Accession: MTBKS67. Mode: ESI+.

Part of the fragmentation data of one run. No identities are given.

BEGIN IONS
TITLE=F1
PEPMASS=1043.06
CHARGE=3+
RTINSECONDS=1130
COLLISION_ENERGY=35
957.99 26
982.96 28
989.01 71
1008.84 26
1018.12 100
1022.42 46
1025.48 26
1028.14 54
1370.35 32
1482.97 35
END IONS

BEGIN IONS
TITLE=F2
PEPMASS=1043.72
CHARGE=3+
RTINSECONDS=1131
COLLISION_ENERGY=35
987.10 43
989.51 52
1009.52 36
1012.74 85
1018.59 100
1028.01 42
1028.71 52
1371.11 36
1428.29 38
1483.13 40
END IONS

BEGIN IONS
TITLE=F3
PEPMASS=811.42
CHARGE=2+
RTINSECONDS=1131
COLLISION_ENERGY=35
666.18 11
680.24 49
680.92 13
722.81 9
736.89 100
788.25 16
793.67 7
1066.39 7
1165.49 17
1222.54 7
END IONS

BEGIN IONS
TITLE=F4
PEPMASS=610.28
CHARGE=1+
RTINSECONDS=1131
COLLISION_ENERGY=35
195.10 16
366.18 15
368.17 8
369.16 11
397.22 63
398.19 93
437.15 13
448.17 67
449.20 100
578.27 33
END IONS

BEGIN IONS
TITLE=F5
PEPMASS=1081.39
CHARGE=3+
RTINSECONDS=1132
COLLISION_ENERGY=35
1006.71 42
1013.23 43
1018.55 100
1025.16 67
1027.28 40
1037.47 68
1051.63 61
1066.49 90
1067.26 43
1540.94 56
END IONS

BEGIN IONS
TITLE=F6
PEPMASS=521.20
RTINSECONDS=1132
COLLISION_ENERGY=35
277.09 67
308.29 43
311.25 64
323.22 49
345.15 100
434.97 51
477.14 51
485.15 52
502.38 42
503.22 41
END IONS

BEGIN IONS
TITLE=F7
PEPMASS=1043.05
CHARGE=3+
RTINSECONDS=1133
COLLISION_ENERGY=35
975.14 48
989.11 85
1009.33 60
1012.46 80
1018.29 100
1019.10 47
1022.94 65
1028.61 95
1428.61 50
1483.22 56
END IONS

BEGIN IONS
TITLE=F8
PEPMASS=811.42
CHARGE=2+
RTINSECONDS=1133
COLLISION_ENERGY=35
666.19 11
680.39 46
722.75 12
736.92 100
737.92 6
788.28 12
793.45 7
1066.42 5
1164.66 6
1165.59 15
END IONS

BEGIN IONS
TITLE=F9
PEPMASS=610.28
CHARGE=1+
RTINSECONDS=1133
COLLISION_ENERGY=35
195.12 15
366.30 13
369.21 11
397.24 58
398.21 96
436.15 11
437.15 12
448.19 63
449.25 100
578.18 39
END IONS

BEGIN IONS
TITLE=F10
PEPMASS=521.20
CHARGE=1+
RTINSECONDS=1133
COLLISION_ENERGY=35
161.12 38
163.16 25
295.12 37
311.22 23
345.07 54
382.69 36
438.52 26
494.58 28
503.00 100
512.33 31
END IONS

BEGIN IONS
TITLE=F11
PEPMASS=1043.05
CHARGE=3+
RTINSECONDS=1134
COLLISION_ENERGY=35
983.36 20
988.87 22
1006.26 17
1008.78 27
1012.53 27
1018.16 100
1022.12 22
1028.04 28
1427.57 20
1482.39 20
END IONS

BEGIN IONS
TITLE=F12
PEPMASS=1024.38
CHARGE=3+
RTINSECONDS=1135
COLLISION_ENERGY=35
950.99 37
967.58 50
970.08 100
995.56 34
999.26 64
1003.50 62
1009.08 92
1341.72 41
1399.29 62
1454.77 36
END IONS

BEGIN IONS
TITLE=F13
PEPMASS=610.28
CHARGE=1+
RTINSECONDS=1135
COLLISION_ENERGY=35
195.14 15
366.26 14
368.22 11
369.18 9
397.23 50
398.26 89
436.25 10
448.16 51
449.21 100
578.29 36
END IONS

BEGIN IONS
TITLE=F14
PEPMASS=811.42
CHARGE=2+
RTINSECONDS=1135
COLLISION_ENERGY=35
666.38 14
680.23 47
680.98 12
722.83 10
736.89 100
788.46 20
1066.44 8
1165.42 19
1166.51 7
1222.63 7
END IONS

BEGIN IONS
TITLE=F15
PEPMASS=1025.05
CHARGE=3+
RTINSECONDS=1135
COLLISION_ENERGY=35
964.36 55
970.43 98
999.54 32
1003.77 47
1007.37 33
1009.69 100
1342.74 55
1400.62 34
1452.47 45
1455.19 52
END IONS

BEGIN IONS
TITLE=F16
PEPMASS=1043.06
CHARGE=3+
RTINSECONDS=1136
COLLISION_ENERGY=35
983.30 36
989.56 98
1009.35 34
1013.29 47
1018.73 100
1028.19 58
1028.99 74
1428.37 39
1429.17 34
1483.73 37
END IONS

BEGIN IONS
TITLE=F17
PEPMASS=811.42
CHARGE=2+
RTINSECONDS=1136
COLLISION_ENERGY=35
666.51 11
680.17 49
680.82 14
722.71 15
736.74 100
737.42 28
788.56 19
793.44 11
1165.53 18
1222.55 8
END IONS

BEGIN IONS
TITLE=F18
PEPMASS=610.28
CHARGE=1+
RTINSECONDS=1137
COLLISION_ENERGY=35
195.22 17
366.27 16
369.26 13
397.20 68
398.25 100
436.13 10
437.14 14
448.21 77
449.19 100
578.24 36
END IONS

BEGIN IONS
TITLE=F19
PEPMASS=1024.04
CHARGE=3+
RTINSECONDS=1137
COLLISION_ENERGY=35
964.57 30
970.43 78
976.75 24
999.46 28
1003.73 37
1009.65 100
1333.64 23
1342.78 21
1424.02 31
1455.41 39
END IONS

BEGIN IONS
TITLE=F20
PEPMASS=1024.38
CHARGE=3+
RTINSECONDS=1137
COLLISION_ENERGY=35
946.71 47
949.02 41
963.92 46
969.89 100
993.44 46
1008.93 44
1009.58 71
1341.92 63
1399.35 55
1454.23 55
END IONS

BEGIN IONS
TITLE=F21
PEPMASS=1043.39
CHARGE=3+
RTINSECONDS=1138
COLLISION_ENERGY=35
989.25 100
1009.06 77
1012.36 85
1018.20 75
1018.83 66
1022.94 39
1027.86 55
1028.58 44
1428.13 40
1482.98 63
END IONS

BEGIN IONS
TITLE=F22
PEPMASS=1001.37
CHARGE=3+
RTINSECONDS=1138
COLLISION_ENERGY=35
916.69 38
922.27 47
946.30 37
952.07 46
957.96 87
976.92 41
981.01 65
984.58 100
986.84 77
1318.80 59
END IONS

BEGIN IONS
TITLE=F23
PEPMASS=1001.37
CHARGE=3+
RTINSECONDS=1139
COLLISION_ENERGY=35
921.75 100
951.53 83
957.70 48
964.67 39
980.31 44
983.99 86
986.34 47
1309.46 52
1318.29 61
1370.91 39
END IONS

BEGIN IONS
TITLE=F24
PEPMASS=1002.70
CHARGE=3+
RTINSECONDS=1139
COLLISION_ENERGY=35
916.53 26
922.71 47
946.78 33
952.65 51
958.32 50
971.48 24
981.61 28
984.89 100
987.08 59
1318.75 28
END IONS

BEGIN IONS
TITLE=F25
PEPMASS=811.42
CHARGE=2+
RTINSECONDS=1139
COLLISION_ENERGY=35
666.26 16
680.16 50
680.91 15
722.77 13
736.43 27
737.05 100
788.52 25
793.74 14
1164.64 10
1165.53 17
END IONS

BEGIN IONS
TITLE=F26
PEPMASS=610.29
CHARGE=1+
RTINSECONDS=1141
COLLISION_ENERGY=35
195.12 18
365.19 9
366.23 11
369.29 10
397.25 54
398.24 86
437.16 11
448.21 53
449.21 100
578.23 26
END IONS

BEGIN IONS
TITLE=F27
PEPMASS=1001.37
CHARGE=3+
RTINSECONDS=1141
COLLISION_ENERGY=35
921.87 44
942.10 39
945.92 50
947.29 66
957.87 53
980.89 48
983.81 55
984.51 100
986.46 65
1318.44 60
END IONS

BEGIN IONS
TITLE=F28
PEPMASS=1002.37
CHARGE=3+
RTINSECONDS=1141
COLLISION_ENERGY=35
916.60 29
922.38 38
946.53 47
952.07 27
958.15 63
981.05 46
984.63 100
987.01 76
1310.16 26
1319.09 57
END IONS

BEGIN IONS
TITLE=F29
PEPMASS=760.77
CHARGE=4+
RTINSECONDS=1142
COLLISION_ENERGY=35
891.87 23
928.46 19
929.24 35
934.65 100
935.47 35
952.51 16
958.26 20
960.23 19
970.23 16
971.26 15
END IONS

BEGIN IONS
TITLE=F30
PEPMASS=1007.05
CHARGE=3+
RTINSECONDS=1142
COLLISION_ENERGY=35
902.82 33
903.63 22
941.73 25
976.70 38
986.98 20
990.05 100
1168.51 21
1307.46 22
1326.70 23
1373.13 21
END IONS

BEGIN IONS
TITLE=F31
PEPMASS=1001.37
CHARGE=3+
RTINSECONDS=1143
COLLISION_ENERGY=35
922.20 41
946.38 26
952.17 29
957.82 32
980.87 36
984.40 100
986.73 48
1310.12 31
1318.17 22
1319.10 27
END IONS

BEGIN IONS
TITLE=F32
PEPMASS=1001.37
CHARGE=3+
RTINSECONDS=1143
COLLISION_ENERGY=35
916.12 50
921.83 61
946.90 43
957.46 100
980.71 68
984.13 65
986.40 76
1318.26 88
1371.44 66
1420.19 44
END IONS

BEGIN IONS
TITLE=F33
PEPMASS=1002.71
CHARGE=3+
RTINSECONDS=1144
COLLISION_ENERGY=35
922.55 38
946.69 38
952.32 36
958.28 65
977.35 24
981.06 31
981.73 29
984.86 100
987.19 56
1319.54 40
END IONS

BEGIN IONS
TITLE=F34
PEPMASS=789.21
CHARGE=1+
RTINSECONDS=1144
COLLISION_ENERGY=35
318.08 17
333.09 100
375.17 7
465.22 8
477.14 3
495.05 9
626.96 7
656.39 3
657.02 12
END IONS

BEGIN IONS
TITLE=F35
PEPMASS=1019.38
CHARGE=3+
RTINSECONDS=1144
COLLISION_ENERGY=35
939.90 37
966.53 51
970.03 69
970.92 39
975.72 100
998.98 44
1002.16 56
1002.90 40
1004.39 47
1345.57 55
END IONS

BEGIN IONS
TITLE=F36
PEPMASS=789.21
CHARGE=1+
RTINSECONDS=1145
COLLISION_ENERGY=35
317.09 2
318.05 17
333.03 100
375.08 7
465.12 11
477.10 3
495.08 10
626.95 7
656.87 12
END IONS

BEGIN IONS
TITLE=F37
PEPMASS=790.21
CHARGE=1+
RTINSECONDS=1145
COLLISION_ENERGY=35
317.22 2
318.11 15
333.11 100
334.15 2
375.13 7
465.06 12
477.12 2
495.04 9
627.07 6
656.81 16
END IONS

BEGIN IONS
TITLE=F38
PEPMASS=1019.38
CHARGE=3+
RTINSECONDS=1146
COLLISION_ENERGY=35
939.86 91
965.23 38
966.24 37
970.12 42
975.76 100
988.72 36
998.68 75
1002.35 59
1005.00 51
1345.70 38
END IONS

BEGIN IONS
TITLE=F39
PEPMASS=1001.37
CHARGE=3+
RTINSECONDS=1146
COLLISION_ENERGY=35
922.10 61
945.79 51
957.75 53
974.57 44
976.60 44
980.28 50
983.89 98
986.36 100
1309.52 44
1318.52 43
END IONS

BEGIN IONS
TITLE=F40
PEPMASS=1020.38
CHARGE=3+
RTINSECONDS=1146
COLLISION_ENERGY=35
940.44 38
964.59 52
966.77 41
970.59 100
975.90 87
976.55 53
999.07 46
1002.69 100
1005.03 86
1346.13 44
END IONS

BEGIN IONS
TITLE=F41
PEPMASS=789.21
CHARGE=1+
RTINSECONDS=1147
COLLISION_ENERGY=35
290.13 4
317.21 3
318.12 10
333.10 100
375.10 28
465.04 38
495.07 11
627.06 26
657.14 16
770.87 4
END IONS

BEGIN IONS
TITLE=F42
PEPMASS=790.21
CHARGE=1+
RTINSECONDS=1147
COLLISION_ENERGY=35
318.05 9
333.21 100
375.17 3
465.03 4
495.01 6
626.93 3
656.78 10
END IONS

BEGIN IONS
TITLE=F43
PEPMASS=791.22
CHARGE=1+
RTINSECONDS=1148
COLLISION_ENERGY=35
333.15 48
334.19 100
335.04 70
465.23 40
467.17 62
614.75 62
624.27 47
696.38 53
697.20 46
708.76 50
END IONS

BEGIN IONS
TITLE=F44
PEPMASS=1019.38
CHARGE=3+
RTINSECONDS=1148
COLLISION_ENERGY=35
966.19 39
969.87 87
970.72 32
975.52 100
994.49 33
999.00 48
1002.01 69
1004.44 74
1345.15 78
1463.00 35
END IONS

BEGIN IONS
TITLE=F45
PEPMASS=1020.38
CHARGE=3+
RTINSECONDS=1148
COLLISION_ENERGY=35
940.47 47
961.03 41
964.56 47
970.20 76
975.98 83
994.95 43
998.83 39
1002.63 100
1004.85 84
1345.76 50
END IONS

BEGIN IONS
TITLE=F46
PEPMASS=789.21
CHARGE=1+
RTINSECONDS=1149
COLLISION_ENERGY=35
318.12 18
333.12 100
375.06 19
465.04 22
477.04 3
495.12 13
627.12 14
656.84 14
END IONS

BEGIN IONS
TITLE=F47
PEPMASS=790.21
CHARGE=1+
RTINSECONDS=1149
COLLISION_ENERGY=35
317.22 2
318.14 12
333.15 100
375.19 3
465.07 4
494.95 8
626.94 4
656.81 12
END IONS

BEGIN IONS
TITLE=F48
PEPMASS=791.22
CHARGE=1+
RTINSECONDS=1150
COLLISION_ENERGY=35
318.00 25
333.04 100
334.10 70
335.09 92
376.69 24
466.27 17
467.10 27
479.20 16
628.86 24
658.55 26
END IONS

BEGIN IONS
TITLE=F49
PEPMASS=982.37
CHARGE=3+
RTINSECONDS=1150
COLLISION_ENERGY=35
891.54 30
903.22 39
946.12 43
952.15 40
957.91 62
962.00 39
965.43 100
1281.60 28
1289.71 27
1290.53 34
END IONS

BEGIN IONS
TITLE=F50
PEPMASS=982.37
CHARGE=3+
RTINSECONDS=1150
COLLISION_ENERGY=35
883.77 21
902.90 31
946.01 36
951.46 23
957.51 56
961.37 30
964.77 100
967.50 44
1272.05 17
1289.28 26
END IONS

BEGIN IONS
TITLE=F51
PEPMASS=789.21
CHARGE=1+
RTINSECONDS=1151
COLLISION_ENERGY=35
317.11 2
318.12 12
333.06 100
375.13 12
465.12 12
477.13 3
495.10 11
627.18 7
656.70 15
END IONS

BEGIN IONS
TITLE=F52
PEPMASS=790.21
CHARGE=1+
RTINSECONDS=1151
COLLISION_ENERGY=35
317.07 2
318.07 14
333.09 100
375.15 4
465.06 6
494.97 8
626.95 5
656.81 14
END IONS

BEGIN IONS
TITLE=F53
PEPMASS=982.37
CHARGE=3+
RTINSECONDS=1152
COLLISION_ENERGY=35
903.37 35
946.27 52
952.02 53
957.95 90
962.09 52
964.83 25
965.49 100
967.83 76
1281.73 29
1290.42 47
END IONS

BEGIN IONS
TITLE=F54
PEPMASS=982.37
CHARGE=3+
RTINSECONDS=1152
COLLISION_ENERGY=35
902.84 59
947.63 49
951.62 49
957.39 80
959.02 54
961.56 64
964.69 83
967.38 100
1289.34 61
1290.09 49
END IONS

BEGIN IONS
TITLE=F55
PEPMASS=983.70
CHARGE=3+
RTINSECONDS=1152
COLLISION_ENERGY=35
897.77 38
903.78 39
946.69 59
952.50 71
958.48 92
959.83 31
962.34 49
965.93 100
968.11 82
1290.70 47
END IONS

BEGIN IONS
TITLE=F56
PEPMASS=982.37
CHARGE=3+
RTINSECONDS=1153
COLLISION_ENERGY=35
903.00 49
945.96 55
951.80 71
957.61 57
961.82 68
965.19 100
967.53 65
1281.27 31
1289.78 47
1409.41 29
END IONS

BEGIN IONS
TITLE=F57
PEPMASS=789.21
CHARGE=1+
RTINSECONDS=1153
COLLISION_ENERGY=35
318.19 12
333.07 100
375.09 9
465.07 10
477.10 3
495.02 10
627.05 7
656.84 16
771.20 2
END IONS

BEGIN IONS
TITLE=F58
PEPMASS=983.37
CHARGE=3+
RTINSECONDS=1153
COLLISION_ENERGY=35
939.71 19
943.08 25
946.40 28
952.31 67
958.13 63
959.86 24
962.17 44
965.67 100
968.02 42
1290.36 19
END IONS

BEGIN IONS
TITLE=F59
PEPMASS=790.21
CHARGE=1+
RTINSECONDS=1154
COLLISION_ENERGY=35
332.95 100
334.12 73
376.15 23
441.46 14
466.33 37
628.05 42
658.07 21
748.24 34
772.09 13
774.00 21
END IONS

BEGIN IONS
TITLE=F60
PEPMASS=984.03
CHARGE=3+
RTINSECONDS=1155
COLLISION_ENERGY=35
898.17 29
903.80 62
946.99 55
952.62 96
958.52 99
962.54 64
965.76 100
966.41 34
968.39 65
1290.84 40
END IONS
